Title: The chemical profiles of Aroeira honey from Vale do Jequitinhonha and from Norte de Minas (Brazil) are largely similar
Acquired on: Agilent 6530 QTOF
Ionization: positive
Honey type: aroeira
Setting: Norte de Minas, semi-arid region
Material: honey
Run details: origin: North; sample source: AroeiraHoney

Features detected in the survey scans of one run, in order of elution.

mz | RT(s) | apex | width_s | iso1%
149.095 | 562 | 1.1e3 | 6 | -
389.177 | 562 | 1.1e3 | 6 | -
177.995 | 562 | 1.0e3 | 4 | -
361.138 | 562 | 9.9e2 | 8 | -
194.997 | 563 | 1.4e3 | 5 | -
300.999 | 563 | 1.3e3 | 6 | -
358.154 | 563 | 1.1e3 | 7 | -
359.135 | 563 | 2.6e3 | 4 | -
343.133 | 563 | 1.5e3 | 8 | -
263.125 | 563 | 1.0e3 | 3 | -
450.233 | 563 | 1.0e3 | 4 | -
317.157 | 564 | 2.0e3 | 6 | -
315.156 | 564 | 1.7e3 | 13 | -
388.256 | 564 | 1.3e3 | 4 | -
158.157 | 564 | 1.1e3 | 5 | -
347.087 | 565 | 1.7e3 | 6 | -
216.978 | 565 | 1.2e3 | 6 | -
166.960 | 565 | 1.0e3 | 8 | -
371.228 | 565 | 2.5e3 | 5 | -
139.076 | 565 | 1.6e3 | 10 | -
127.040 | 565 | 1.3e3 | 16 | -
335.155 | 565 | 1.2e3 | 3 | -
273.124 | 566 | 3.2e3 | 4 | -
121.031 | 566 | 2.2e3 | 8 | -
174.056 | 566 | 1.3e3 | 6 | -
137.964 | 566 | 1.3e3 | 14 | -
132.045 | 566 | 1.1e3 | 5 | -
158.153 | 566 | 1.1e3 | 9 | -
273.176 | 566 | 1.1e3 | 4 | -
148.040 | 566 | 1.1e3 | 9 | -
215.126 | 566 | 4.5e3 | 23 | -
270.089 | 566 | 1.4e3 | 4 | -
303.139 | 567 | 2.4e3 | 10 | -
367.128 | 567 | 1.4e3 | 9 | -
223.062 | 567 | 1.2e3 | 8 | -
943.993 | 567 | 1.1e3 | 16 | -
242.118 | 567 | 1.1e3 | 4 | -
315.149 | 567 | 1.8e3 | 3 | -
176.069 | 567 | 1.3e3 | 6 | -
349.099 | 568 | 1.7e3 | 30 | -
245.136 | 568 | 1.1e3 | 7 | -
111.086 | 568 | 1.0e3 | 5 | -
185.108 | 568 | 2.9e3 | 5 | -
269.130 | 569 | 2.2e3 | 5 | -
166.087 | 569 | 1.4e3 | 4 | -
170.996 | 569 | 1.2e3 | 11 | -
217.107 | 569 | 1.1e3 | 4 | -
194.118 | 569 | 1.0e3 | 6 | -
283.173 | 569 | 1.0e3 | 9 | -
407.189 | 569 | 2.1e3 | 5 | -
109.068 | 569 | 1.6e3 | 6 | -
410.185 | 570 | 3.2e3 | 6 | 31
267.120 | 570 | 2.2e3 | 6 | -
425.160 | 570 | 1.9e3 | 3 | -
119.086 | 570 | 1.0e3 | 7 | -
363.113 | 570 | 9.8e2 | 7 | -
297.241 | 570 | 2.8e3 | 7 | -
207.138 | 570 | 1.6e3 | 4 | -
121.029 | 571 | 2.9e3 | 28 | -
158.061 | 571 | 2.3e3 | 7 | -
315.157 | 571 | 2.1e3 | 7 | -
279.159 | 571 | 1.4e3 | 26 | -
273.185 | 571 | 1.3e3 | 6 | -
317.114 | 571 | 1.1e3 | 16 | -
158.997 | 571 | 1.0e3 | 11 | -
188.071 | 571 | 3.6e3 | 4 | -
329.172 | 571 | 2.9e3 | 14 | 27
297.240 | 571 | 1.9e3 | 23 | -
373.156 | 571 | 1.6e3 | 4 | -
105.033 | 571 | 1.5e3 | 9 | -
124.040 | 571 | 1.4e3 | 5 | -
148.040 | 571 | 1.1e3 | 6 | -
243.155 | 571 | 1.0e3 | 6 | -
334.112 | 572 | 3.1e3 | 14 | -
242.153 | 572 | 2.7e3 | 6 | -
245.130 | 572 | 1.3e3 | 5 | -
261.044 | 572 | 1.2e3 | 8 | -
311.113 | 572 | 1.6e3 | 8 | 29
136.044 | 572 | 1.2e3 | 3 | -
305.156 | 572 | 1.1e3 | 4 | -
233.132 | 572 | 1.1e3 | 8 | -
200.165 | 573 | 3.2e3 | 4 | -
337.091 | 573 | 3.2e3 | 7 | -
128.070 | 573 | 2.5e3 | 5 | -
243.116 | 573 | 1.4e3 | 4 | -
217.103 | 573 | 1.3e3 | 16 | -
159.083 | 573 | 1.0e3 | 4 | -
141.036 | 573 | 9.8e2 | 4 | -
186.149 | 573 | 1.3e3 | 6 | -
207.032 | 573 | 1.0e3 | 19 | -
321.095 | 574 | 1.3e3 | 5 | -
463.169 | 574 | 1.1e3 | 13 | -
240.138 | 574 | 3.0e3 | 6 | -
120.044 | 574 | 2.7e3 | 3 | -
421.169 | 574 | 1.2e3 | 4 | -
239.087 | 575 | 1.2e3 | 13 | -
162.056 | 575 | 2.0e3 | 6 | -
273.124 | 575 | 1.6e3 | 9 | -
136.048 | 575 | 1.3e3 | 3 | -
349.139 | 575 | 1.2e3 | 6 | -
114.066 | 575 | 1.1e3 | 5 | -
513.156 | 575 | 1.1e3 | 5 | -
116.049 | 576 | 1.9e3 | 5 | -
172.038 | 576 | 1.5e3 | 6 | -
179.071 | 576 | 1.2e3 | 19 | -
195.089 | 576 | 1.1e3 | 6 | -
159.087 | 576 | 1.0e3 | 10 | -
123.081 | 576 | 2.3e3 | 13 | -
360.136 | 576 | 2.1e3 | 5 | -
215.081 | 576 | 1.1e3 | 6 | -
173.106 | 577 | 3.3e3 | 4 | -
394.141 | 577 | 2.6e3 | 4 | -
361.129 | 577 | 1.9e3 | 7 | -
261.128 | 577 | 1.7e3 | 18 | -
216.980 | 577 | 1.2e3 | 20 | -
258.114 | 577 | 1.1e3 | 6 | -
161.062 | 577 | 1.7e3 | 4 | -
361.125 | 577 | 1.5e3 | 6 | -
118.064 | 577 | 1.4e3 | 4 | -
128.049 | 577 | 1.3e3 | 4 | -
289.162 | 578 | 4.4e3 | 8 | -
458.200 | 578 | 3.1e3 | 14 | 32
260.092 | 578 | 2.7e3 | 5 | -
319.173 | 578 | 2.5e3 | 4 | -
315.154 | 578 | 1.3e3 | 3 | -
289.126 | 578 | 1.2e3 | 13 | -
249.113 | 578 | 1.2e3 | 4 | -
214.181 | 578 | 1.2e3 | 4 | -
345.152 | 578 | 2.0e3 | 4 | -
307.115 | 578 | 1.7e3 | 5 | -
116.931 | 578 | 1.5e3 | 17 | -
209.080 | 578 | 1.3e3 | 8 | -
230.013 | 578 | 1.2e3 | 4 | -
137.098 | 578 | 1.2e3 | 4 | -
127.072 | 578 | 1.1e3 | 14 | -
126.948 | 578 | 1.1e3 | 6 | -
214.179 | 579 | 1.2e3 | 6 | -
166.086 | 579 | 1.5e3 | 8 | -
158.097 | 579 | 1.3e3 | 12 | -
273.183 | 579 | 1.3e3 | 24 | -
350.111 | 579 | 1.2e3 | 5 | -
267.113 | 580 | 3.6e3 | 7 | 21
337.096 | 580 | 1.9e3 | 5 | -
353.304 | 580 | 1.2e3 | 23 | -
365.106 | 580 | 1.0e3 | 19 | -
334.223 | 580 | 3.8e3 | 4 | 26
155.107 | 580 | 1.3e3 | 4 | -
353.114 | 580 | 1.1e3 | 7 | -
145.178 | 581 | 3.1e3 | 10 | -
137.096 | 581 | 1.7e3 | 5 | -
161.068 | 581 | 1.5e3 | 6 | -
245.130 | 581 | 1.1e3 | 4 | -
317.157 | 581 | 2.9e3 | 5 | -
195.065 | 581 | 2.7e3 | 6 | -
126.092 | 581 | 1.3e3 | 3 | -
162.115 | 581 | 1.1e3 | 6 | -
261.045 | 581 | 1.0e3 | 4 | -
245.077 | 581 | 1.0e3 | 9 | -
347.086 | 582 | 1.8e3 | 12 | -
389.177 | 582 | 1.8e3 | 3 | -
158.154 | 582 | 1.3e3 | 18 | -
314.104 | 582 | 1.0e3 | 11 | -
349.186 | 582 | 9.9e2 | 10 | -
273.098 | 582 | 1.3e3 | 6 | -
350.253 | 582 | 1.1e3 | 4 | -
152.979 | 583 | 1.4e3 | 5 | -
347.087 | 583 | 1.7e3 | 4 | -
352.108 | 584 | 4.2e3 | 10 | -
367.130 | 584 | 2.7e3 | 8 | -
211.130 | 584 | 1.9e3 | 7 | -
123.044 | 584 | 1.8e3 | 7 | -
160.074 | 584 | 1.6e3 | 3 | -
233.132 | 584 | 1.1e3 | 4 | -
109.028 | 584 | 1.0e3 | 13 | -
439.185 | 584 | 1.0e3 | 10 | -
115.056 | 584 | 9.8e2 | 3 | -
345.149 | 585 | 2.7e3 | 5 | -
109.066 | 585 | 1.8e3 | 6 | -
123.080 | 585 | 1.4e3 | 6 | -
307.112 | 585 | 1.0e3 | 4 | -
376.131 | 585 | 1.0e3 | 4 | -
271.086 | 585 | 2.6e3 | 5 | -
123.117 | 585 | 1.4e3 | 11 | -
382.150 | 585 | 1.1e3 | 9 | -
407.182 | 585 | 1.0e3 | 8 | -
331.129 | 586 | 3.2e3 | 8 | -
315.147 | 586 | 2.7e3 | 4 | -
244.942 | 586 | 1.9e3 | 26 | -
305.143 | 586 | 1.2e3 | 2 | -
111.081 | 586 | 1.2e3 | 5 | -
154.972 | 586 | 1.1e3 | 3 | -
337.090 | 586 | 1.0e3 | 3 | -
124.038 | 586 | 9.8e2 | 5 | -
533.221 | 587 | 2.0e3 | 4 | 40
303.140 | 587 | 1.8e3 | 13 | -
267.116 | 587 | 1.7e3 | 6 | -
152.903 | 587 | 1.1e3 | 23 | -
121.101 | 587 | 1.1e3 | 6 | -
212.116 | 587 | 1.1e3 | 6 | -
275.098 | 587 | 9.9e2 | 5 | -
171.055 | 587 | 2.1e3 | 5 | -
349.140 | 587 | 1.5e3 | 4 | -
353.113 | 587 | 1.1e3 | 9 | -
127.074 | 588 | 1.6e3 | 9 | -
433.143 | 588 | 1.4e3 | 5 | -
261.124 | 588 | 1.3e3 | 6 | -
415.255 | 588 | 2.4e3 | 4 | -
432.280 | 588 | 2.3e3 | 4 | -
179.072 | 588 | 1.3e3 | 6 | -
201.124 | 588 | 1.1e3 | 4 | -
285.124 | 588 | 1.1e3 | 3 | -
137.962 | 588 | 9.8e2 | 6 | -
195.092 | 589 | 3.7e3 | 4 | -
293.101 | 589 | 1.9e3 | 3 | -
335.102 | 589 | 1.5e3 | 22 | -
160.075 | 589 | 1.4e3 | 2 | -
382.142 | 589 | 1.4e3 | 10 | -
367.076 | 589 | 3.3e3 | 5 | -
311.114 | 589 | 2.7e3 | 9 | 29
309.161 | 589 | 2.2e3 | 5 | 26
126.967 | 589 | 1.3e3 | 14 | -
127.039 | 589 | 1.3e3 | 6 | -
137.058 | 589 | 1.1e3 | 17 | -
165.053 | 589 | 1.0e3 | 3 | -
152.981 | 589 | 1.0e3 | 19 | -
265.024 | 590 | 1.6e3 | 32 | -
229.097 | 590 | 1.5e3 | 4 | -
213.103 | 590 | 1.3e3 | 3 | -
217.108 | 590 | 1.2e3 | 5 | -
133.062 | 590 | 1.2e3 | 11 | -
128.951 | 590 | 2.2e3 | 69 | -
225.105 | 590 | 1.6e3 | 7 | -
237.111 | 590 | 1.2e3 | 6 | -
324.134 | 591 | 4.4e3 | 4 | -
500.146 | 591 | 2.1e3 | 4 | -
167.066 | 591 | 1.6e3 | 5 | -
305.154 | 591 | 1.0e3 | 5 | -
223.098 | 591 | 1.0e3 | 3 | -
123.080 | 591 | 1.2e3 | 6 | -
128.070 | 592 | 1.8e3 | 5 | -
357.150 | 592 | 1.3e3 | 3 | -
188.070 | 592 | 1.0e3 | 24 | -
161.068 | 592 | 2.5e3 | 3 | -
227.119 | 592 | 1.9e3 | 4 | -
414.271 | 592 | 1.8e3 | 26 | -
179.069 | 592 | 1.3e3 | 5 | -
451.214 | 593 | 2.5e3 | 4 | -
109.066 | 593 | 1.6e3 | 7 | -
305.159 | 593 | 1.1e3 | 3 | -
241.130 | 593 | 9.9e2 | 5 | -
336.109 | 593 | 9.9e2 | 5 | -
204.137 | 593 | 1.7e3 | 5 | -
120.953 | 593 | 1.2e3 | 13 | -
239.087 | 593 | 1.1e3 | 8 | -
379.177 | 593 | 1.0e3 | 3 | -
111.092 | 593 | 1.0e3 | 13 | -
513.158 | 594 | 4.1e3 | 4 | 25
153.137 | 594 | 1.3e3 | 21 | -
365.104 | 594 | 1.2e3 | 9 | -
247.067 | 594 | 1.1e3 | 4 | -
140.956 | 594 | 1.0e3 | 4 | -
104.108 | 594 | 9.9e2 | 14 | -
131.085 | 595 | 4.2e3 | 5 | -
149.055 | 595 | 1.9e3 | 5 | -
111.043 | 595 | 1.0e3 | 12 | -
149.058 | 595 | 2.1e3 | 20 | -
172.039 | 595 | 1.9e3 | 5 | -
372.220 | 595 | 1.1e3 | 4 | -
309.120 | 595 | 1.1e3 | 9 | -
307.115 | 596 | 4.3e3 | 5 | -
297.097 | 596 | 1.8e3 | 6 | -
308.113 | 596 | 1.8e3 | 9 | -
153.054 | 596 | 1.7e3 | 4 | -
163.114 | 596 | 1.2e3 | 6 | -
183.102 | 596 | 1.1e3 | 10 | -
117.070 | 596 | 9.8e2 | 5 | -
135.044 | 596 | 4.1e3 | 7 | -
191.105 | 596 | 2.6e3 | 4 | -
145.100 | 596 | 1.7e3 | 5 | -
121.099 | 596 | 1.7e3 | 7 | -
116.931 | 596 | 1.2e3 | 8 | -
107.049 | 596 | 1.1e3 | 8 | -
151.027 | 596 | 1.1e3 | 4 | -
375.120 | 596 | 1.1e3 | 5 | -
165.089 | 596 | 1.0e3 | 3 | -
304.175 | 597 | 3.1e3 | 4 | -
142.122 | 597 | 2.5e3 | 5 | -
351.140 | 597 | 2.0e3 | 6 | -
271.090 | 597 | 1.3e3 | 8 | -
153.089 | 597 | 1.1e3 | 10 | -
465.194 | 597 | 1.1e3 | 6 | -
111.079 | 597 | 1.0e3 | 10 | -
352.213 | 597 | 1.5e3 | 4 | -
167.107 | 597 | 1.4e3 | 7 | -
518.168 | 597 | 1.1e3 | 3 | -
118.065 | 597 | 9.8e2 | 16 | -
179.072 | 597 | 9.8e2 | 4 | -
110.070 | 598 | 1.3e3 | 22 | -
170.117 | 598 | 1.1e3 | 9 | -
125.060 | 598 | 1.1e3 | 8 | -
363.111 | 598 | 1.1e3 | 24 | -
360.106 | 598 | 4.3e3 | 4 | -
267.115 | 598 | 1.8e3 | 7 | -
289.127 | 598 | 1.2e3 | 7 | -
299.164 | 598 | 1.1e3 | 5 | -
284.108 | 599 | 2.2e3 | 6 | -
111.046 | 599 | 1.1e3 | 15 | -
217.106 | 599 | 1.1e3 | 5 | -
329.170 | 599 | 1.5e3 | 15 | -
216.123 | 599 | 1.0e3 | 6 | -
384.156 | 600 | 2.5e3 | 4 | -
335.103 | 600 | 1.7e3 | 3 | -
201.123 | 600 | 1.6e3 | 9 | -
131.070 | 600 | 1.6e3 | 11 | -
391.156 | 600 | 1.5e3 | 5 | -
146.062 | 600 | 1.2e3 | 6 | -
221.118 | 600 | 1.0e3 | 9 | -
226.140 | 600 | 2.3e3 | 3 | -
330.134 | 600 | 1.9e3 | 5 | -
160.076 | 600 | 1.6e3 | 7 | -
310.127 | 600 | 1.2e3 | 6 | -
119.086 | 600 | 1.2e3 | 7 | -
158.096 | 600 | 1.2e3 | 4 | -
109.101 | 601 | 4.2e3 | 6 | 15
309.123 | 601 | 2.1e3 | 5 | -
194.116 | 601 | 1.7e3 | 5 | -
230.078 | 601 | 1.2e3 | 10 | -
297.240 | 601 | 1.9e3 | 29 | -
391.284 | 601 | 1.9e3 | 26 | -
186.148 | 602 | 1.6e3 | 9 | -
289.160 | 602 | 1.2e3 | 11 | -
140.985 | 602 | 1.0e3 | 8 | -
393.108 | 602 | 1.7e3 | 4 | -
347.125 | 602 | 1.7e3 | 4 | -
114.952 | 603 | 1.1e3 | 5 | -
110.975 | 603 | 2.6e3 | 9 | -
308.140 | 603 | 1.7e3 | 6 | -
373.037 | 603 | 1.1e3 | 6 | -
231.084 | 604 | 1.1e3 | 6 | -
363.200 | 604 | 2.6e3 | 5 | -
211.089 | 604 | 1.2e3 | 16 | -
169.124 | 604 | 1.1e3 | 6 | -
147.043 | 604 | 1.1e3 | 8 | -
419.123 | 604 | 1.0e3 | 4 | -
151.076 | 604 | 9.8e2 | 6 | -
179.070 | 605 | 4.1e3 | 6 | -
255.109 | 605 | 3.9e3 | 4 | -
155.033 | 605 | 2.3e3 | 5 | -
127.038 | 605 | 2.2e3 | 10 | -
372.170 | 605 | 1.3e3 | 6 | -
287.059 | 605 | 1.2e3 | 4 | -
119.048 | 605 | 1.1e3 | 9 | -
104.049 | 605 | 1.0e3 | 13 | -
273.184 | 605 | 9.8e2 | 4 | -
146.060 | 605 | 2.6e3 | 11 | -
151.112 | 605 | 2.0e3 | 5 | -
123.117 | 605 | 1.6e3 | 3 | -
261.057 | 605 | 1.6e3 | 4 | -
184.007 | 605 | 1.3e3 | 5 | -
169.121 | 605 | 1.2e3 | 5 | -
157.075 | 605 | 1.0e3 | 5 | -
148.076 | 606 | 3.0e3 | 5 | -
133.064 | 606 | 2.3e3 | 5 | -
259.150 | 606 | 1.5e3 | 15 | -
135.080 | 606 | 1.3e3 | 7 | -
160.077 | 606 | 1.2e3 | 5 | -
303.143 | 606 | 1.0e3 | 12 | -
184.073 | 606 | 1.0e3 | 6 | -
383.098 | 606 | 4.5e3 | 4 | 30
150.091 | 606 | 4.5e3 | 3 | -
423.086 | 606 | 3.1e3 | 4 | 33
231.078 | 606 | 2.3e3 | 3 | -
362.199 | 606 | 1.7e3 | 4 | -
239.128 | 606 | 1.5e3 | 5 | -
357.153 | 606 | 1.5e3 | 8 | -
343.132 | 606 | 1.4e3 | 6 | -
185.070 | 606 | 1.3e3 | 4 | -
206.081 | 607 | 3.9e3 | 4 | -
132.045 | 607 | 3.8e3 | 9 | -
162.092 | 607 | 3.0e3 | 7 | -
136.075 | 607 | 2.9e3 | 5 | -
413.060 | 607 | 1.1e3 | 5 | -
266.116 | 607 | 1.0e3 | 5 | -
132.083 | 607 | 1.0e3 | 6 | -
195.087 | 607 | 1.0e3 | 4 | -
349.181 | 607 | 9.8e2 | 7 | -
300.124 | 607 | 3.2e3 | 4 | -
367.078 | 607 | 3.1e3 | 5 | -
122.065 | 607 | 1.6e3 | 4 | -
150.126 | 607 | 1.3e3 | 12 | -
476.306 | 608 | 2.9e3 | 4 | -
176.071 | 608 | 1.5e3 | 7 | -
189.043 | 608 | 1.5e3 | 5 | -
207.096 | 608 | 1.4e3 | 4 | -
273.124 | 608 | 9.8e2 | 4 | -
314.129 | 608 | 3.7e3 | 4 | -
311.114 | 608 | 3.7e3 | 7 | -
333.184 | 608 | 1.9e3 | 8 | -
459.280 | 608 | 1.8e3 | 5 | -
254.117 | 608 | 1.7e3 | 5 | -
